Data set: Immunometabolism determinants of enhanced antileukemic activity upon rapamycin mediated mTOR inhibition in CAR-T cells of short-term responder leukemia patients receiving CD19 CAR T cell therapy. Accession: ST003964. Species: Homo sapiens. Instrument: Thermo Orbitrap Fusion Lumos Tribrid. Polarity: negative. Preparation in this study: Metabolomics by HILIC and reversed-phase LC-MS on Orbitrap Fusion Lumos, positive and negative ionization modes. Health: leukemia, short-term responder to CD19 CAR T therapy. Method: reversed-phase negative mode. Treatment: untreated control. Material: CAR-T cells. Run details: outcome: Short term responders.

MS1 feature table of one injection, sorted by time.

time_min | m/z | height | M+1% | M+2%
9.15 | 203.083 | 8.1e4 | - | -
9.15 | 744.127 | 7.8e4 | - | -
9.15 | 528.125 | 7.6e4 | - | -
9.16 | 151.084 | 3.9e5 | - | -
9.16 | 543.155 | 2.1e5 | - | -
9.16 | 257.008 | 1.1e5 | - | -
9.17 | 424.048 | 1.7e5 | - | -
9.17 | 219.046 | 1.4e5 | - | -
9.17 | 267.040 | 1.0e5 | - | -
9.17 | 308.986 | 8.8e4 | - | -
9.18 | 235.023 | 3.3e5 | - | -
9.18 | 345.976 | 1.6e5 | - | -
9.18 | 335.947 | 1.3e5 | - | -
9.18 | 285.964 | 1.2e5 | - | -
9.18 | 267.998 | 1.2e5 | - | -
9.18 | 455.046 | 8.0e4 | - | -
9.19 | 241.040 | 6.3e5 | - | -
9.19 | 363.981 | 1.1e5 | - | -
9.20 | 309.028 | 1.1e5 | - | -
9.20 | 318.983 | 1.0e5 | - | -
9.20 | 303.011 | 8.5e4 | - | -
9.21 | 162.839 | 3.6e5 | - | -
9.21 | 255.822 | 2.3e5 | - | -
9.21 | 257.819 | 2.2e5 | - | -
9.21 | 164.836 | 1.2e5 | - | -
9.21 | 259.816 | 8.1e4 | - | -
9.22 | 160.842 | 3.6e5 | - | -
9.22 | 199.936 | 1.2e5 | - | -
9.25 | 197.940 | 1.9e5 | - | -
9.26 | 196.941 | 2.0e5 | - | -
9.29 | 181.051 | 1.6e5 | 11 | -
9.30 | 170.942 | 2.5e5 | - | -
9.30 | 142.947 | 8.2e4 | - | -
9.31 | 114.952 | 1.1e5 | - | -
9.31 | 188.908 | 9.1e4 | - | -
9.32 | 248.919 | 1.4e5 | - | -
9.32 | 332.059 | 1.0e5 | - | -
9.32 | 334.911 | 8.8e4 | - | -
9.33 | 342.088 | 4.5e5 | 12 | 5
9.33 | 134.047 | 2.0e5 | - | -
9.33 | 200.933 | 1.4e5 | - | -
9.38 | 202.018 | 7.7e4 | - | -
9.41 | 172.937 | 1.4e5 | - | -
9.41 | 256.955 | 8.4e4 | - | -
9.45 | 132.868 | 1.4e5 | - | -
9.46 | 206.102 | 1.0e5 | - | -
9.50 | 145.051 | 3.3e5 | 7 | -
9.55 | 187.061 | 1.5e5 | - | -
9.56 | 190.054 | 2.8e5 | 8 | -
9.56 | 440.133 | 1.6e5 | 20 | -
9.57 | 190.928 | 7.2e5 | - | -
9.57 | 180.973 | 5.0e5 | - | -
9.57 | 230.956 | 1.2e5 | - | -
9.57 | 180.900 | 1.2e5 | - | -
9.57 | 134.865 | 9.6e4 | - | -
9.57 | 189.077 | 8.4e4 | - | -
9.58 | 146.939 | 4.4e5 | - | -
9.58 | 206.973 | 2.0e5 | - | -
9.58 | 170.871 | 1.1e5 | - | -
9.58 | 309.117 | 8.3e4 | - | -
9.59 | 259.130 | 8.7e4 | - | -
9.62 | 387.025 | 4.1e5 | 11 | -
9.63 | 404.016 | 9.3e4 | - | -
9.68 | 228.163 | 2.1e5 | 9 | -
9.80 | 231.087 | 1.3e5 | - | -
9.84 | 171.012 | 3.4e5 | 7 | -
9.86 | 129.056 | 2.9e5 | 8 | -
9.86 | 205.840 | 2.2e5 | - | -
9.87 | 258.916 | 1.1e5 | - | -
9.91 | 213.077 | 8.9e4 | - | -
9.91 | 394.891 | 8.3e4 | - | -
9.92 | 178.978 | 1.4e5 | - | -
9.93 | 102.949 | 9.7e4 | - | -
9.95 | 243.087 | 1.0e5 | - | -
10.00 | 201.077 | 2.8e5 | - | -
10.02 | 134.061 | 1.1e5 | - | -
10.02 | 126.881 | 7.6e4 | - | -
10.06 | 203.092 | 1.4e5 | - | -
10.10 | 159.066 | 6.3e5 | 8 | -
10.10 | 326.903 | 8.5e4 | - | -
10.17 | 125.873 | 9.9e4 | - | -
10.18 | 121.030 | 1.7e5 | - | -
10.18 | 243.081 | 8.5e4 | - | -
10.22 | 165.019 | 5.2e5 | 11 | -
10.24 | 135.902 | 7.7e4 | - | -
10.26 | 352.854 | 1.7e5 | - | -
10.27 | 257.913 | 1.2e5 | - | -
10.28 | 225.008 | 1.2e5 | - | -
10.28 | 123.946 | 8.6e4 | - | -
10.30 | 274.128 | 1.8e5 | 20 | -
10.31 | 225.897 | 3.5e5 | - | -
10.31 | 203.092 | 1.2e5 | - | -
10.32 | 236.929 | 1.5e5 | - | -
10.32 | 307.856 | 1.2e5 | - | -
10.35 | 303.914 | 9.8e4 | - | -
10.36 | 215.868 | 3.1e5 | - | -
10.37 | 233.931 | 2.2e5 | - | -
10.38 | 420.841 | 9.2e4 | - | -
10.38 | 192.067 | 8.8e4 | - | -
10.40 | 145.931 | 5.9e5 | - | -
10.40 | 241.085 | 1.2e5 | - | -
10.40 | 221.842 | 1.0e5 | - | -
10.40 | 417.036 | 9.0e4 | - | -
10.40 | 267.848 | 7.7e4 | - | -
10.41 | 285.908 | 1.9e5 | - | -
10.43 | 208.081 | 2.9e5 | 10 | -
10.43 | 276.068 | 9.8e4 | - | -
10.44 | 371.901 | 1.2e5 | - | -
10.45 | 186.114 | 3.8e5 | 10 | -
10.45 | 207.837 | 2.2e5 | - | -
10.45 | 217.866 | 2.0e5 | - | -
10.45 | 195.066 | 8.6e4 | - | -
10.46 | 219.845 | 1.5e5 | - | -
10.47 | 215.092 | 4.3e5 | 11 | -
10.47 | 131.071 | 2.0e5 | - | -
10.48 | 239.903 | 3.0e5 | - | -
10.48 | 227.894 | 1.2e5 | - | -
10.48 | 275.880 | 8.5e4 | - | -
10.49 | 209.045 | 1.3e5 | - | -
10.49 | 866.353 | 9.0e4 | 85 | -
10.50 | 247.119 | 1.4e5 | - | -
10.51 | 162.982 | 1.4e5 | - | -
10.52 | 209.927 | 9.9e4 | - | -
10.54 | 217.108 | 2.6e5 | - | -
10.55 | 375.878 | 7.8e4 | - | -
10.60 | 101.941 | 7.8e4 | - | -
10.65 | 241.108 | 1.6e5 | - | -
10.65 | 229.874 | 1.4e5 | - | -
10.66 | 193.070 | 7.5e5 | 9 | 29
10.70 | 189.077 | 1.8e5 | - | -
10.72 | 202.108 | 1.2e5 | - | -
10.72 | 251.106 | 8.2e4 | - | -
10.73 | 269.116 | 3.1e5 | 12 | -
10.74 | 271.119 | 1.7e5 | - | -
10.77 | 225.008 | 1.1e5 | - | -
10.80 | 207.086 | 3.2e5 | - | -
10.80 | 219.106 | 9.8e4 | - | -
10.82 | 265.851 | 1.1e5 | - | -
10.83 | 273.098 | 1.7e5 | - | -
10.83 | 211.098 | 1.5e5 | - | -
10.84 | 245.103 | 1.7e5 | - | -
10.88 | 215.129 | 1.1e5 | - | -
10.89 | 175.080 | 8.2e4 | - | -
10.91 | 216.124 | 5.5e5 | 13 | -
10.91 | 179.035 | 1.1e5 | - | -
10.93 | 261.134 | 6.8e5 | 13 | -
10.93 | 315.989 | 1.5e5 | - | -
10.94 | 229.108 | 4.0e5 | 12 | -
10.94 | 261.036 | 1.6e5 | - | -
10.95 | 239.054 | 1.8e5 | - | -
10.95 | 313.129 | 1.0e5 | - | -
10.96 | 200.129 | 2.2e5 | - | -
10.99 | 333.156 | 1.4e5 | - | -
11.00 | 231.124 | 2.7e5 | - | -
11.00 | 157.087 | 1.2e5 | - | -
11.00 | 163.040 | 8.7e4 | - | -
11.00 | 347.171 | 7.7e4 | - | -
11.01 | 193.051 | 9.2e4 | - | -
11.04 | 180.992 | 9.8e4 | - | -
11.05 | 199.098 | 3.0e5 | - | -
11.05 | 343.101 | 1.4e5 | - | -
11.05 | 336.111 | 1.1e5 | - | -
11.06 | 207.008 | 1.0e5 | - | -
11.06 | 103.040 | 1.0e5 | - | -
11.06 | 275.113 | 9.4e4 | - | -
11.07 | 343.140 | 5.7e5 | 18 | -
11.08 | 255.124 | 1.3e5 | - | -
11.10 | 173.082 | 4.8e5 | 11 | -
11.11 | 317.161 | 1.5e5 | - | -
11.12 | 317.197 | 8.5e4 | - | -
11.12 | 225.113 | 8.0e4 | - | -
11.13 | 390.213 | 7.6e4 | - | -
11.15 | 407.192 | 1.1e5 | - | -
11.16 | 209.079 | 5.8e5 | 10 | -
11.16 | 297.134 | 5.0e5 | 16 | -
11.16 | 125.097 | 2.1e5 | - | -
11.16 | 253.108 | 1.1e5 | - | -
11.16 | 285.134 | 1.1e5 | - | -
11.16 | 332.020 | 1.1e5 | - | -
11.16 | 277.067 | 1.1e5 | - | -
11.16 | 333.111 | 8.4e4 | - | -
11.17 | 478.266 | 7.8e4 | - | -
11.18 | 256.155 | 1.5e5 | - | -
11.19 | 309.963 | 3.7e5 | 13 | -
11.19 | 247.963 | 1.4e5 | - | -
11.19 | 359.946 | 1.1e5 | - | -
11.19 | 359.135 | 8.8e4 | - | -
11.19 | 287.150 | 8.2e4 | - | -
11.19 | 155.013 | 8.0e4 | - | -
11.19 | 289.906 | 7.8e4 | - | -
11.20 | 299.935 | 1.9e5 | - | -
11.20 | 317.124 | 9.2e4 | - | -
11.20 | 301.932 | 7.9e4 | - | -
11.21 | 258.171 | 1.1e5 | - | -
11.22 | 169.087 | 1.0e5 | - | -
11.24 | 255.087 | 1.9e5 | - | -
11.24 | 269.103 | 1.2e5 | - | -
11.25 | 229.108 | 3.4e5 | - | -
11.25 | 233.121 | 1.5e5 | - | -
11.25 | 197.082 | 1.3e5 | - | -
